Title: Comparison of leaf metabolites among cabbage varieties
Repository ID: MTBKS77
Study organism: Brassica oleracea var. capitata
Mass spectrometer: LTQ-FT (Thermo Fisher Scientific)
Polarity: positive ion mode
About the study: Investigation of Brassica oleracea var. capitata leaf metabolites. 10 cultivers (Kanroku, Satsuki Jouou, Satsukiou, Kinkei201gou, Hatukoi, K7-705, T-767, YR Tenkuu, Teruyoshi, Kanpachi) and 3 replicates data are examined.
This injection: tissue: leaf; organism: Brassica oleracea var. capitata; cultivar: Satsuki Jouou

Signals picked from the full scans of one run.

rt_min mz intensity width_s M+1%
40.13 847.534 1.1e4 30 -
40.13 223.620 9.8e3 13 -
40.13 640.287 8.7e3 15 -
40.19 381.035 3.6e4 21 -
40.19 609.302 3.2e4 647 -
40.19 378.048 7.7e3 12 -
40.22 683.464 1.9e4 65 -
40.22 309.997 1.9e4 40 -
40.25 376.305 2.2e4 11 -
40.25 315.093 1.4e4 11 -
40.25 1118.794 8.0e3 24 -
40.25 1134.741 7.2e3 9 -
40.29 579.365 1.6e4 66 -
40.29 546.277 9.5e3 11 -
40.29 745.501 9.3e3 17 -
40.32 811.919 3.1e4 201 -
40.32 224.186 1.4e4 10 -
40.32 597.487 9.5e3 28 -
40.32 1101.767 8.2e3 29 68
40.35 389.111 1.6e4 31 -
40.35 850.544 9.3e3 31 -
40.35 1218.774 9.2e3 15 88
40.35 683.421 5.5e3 17 -
40.38 381.035 4.0e4 11 -
40.38 380.028 2.9e4 17 -
40.38 332.279 1.2e4 9 -
40.38 811.903 1.0e4 20 -
40.38 612.289 9.7e3 8 -
40.38 307.993 7.8e3 28 -
40.41 266.232 5.0e4 34 -
40.41 724.456 9.0e3 65 -
40.45 1118.763 1.4e4 110 -
40.45 376.287 1.2e4 20 -
40.45 810.341 7.3e3 32 -
40.48 223.618 1.4e4 34 -
40.48 758.569 1.1e4 98 -
40.48 610.210 1.1e4 35 -
40.48 792.199 1.1e4 14 -
40.48 782.570 9.2e3 13 -
40.50 432.225 3.0e4 14 20
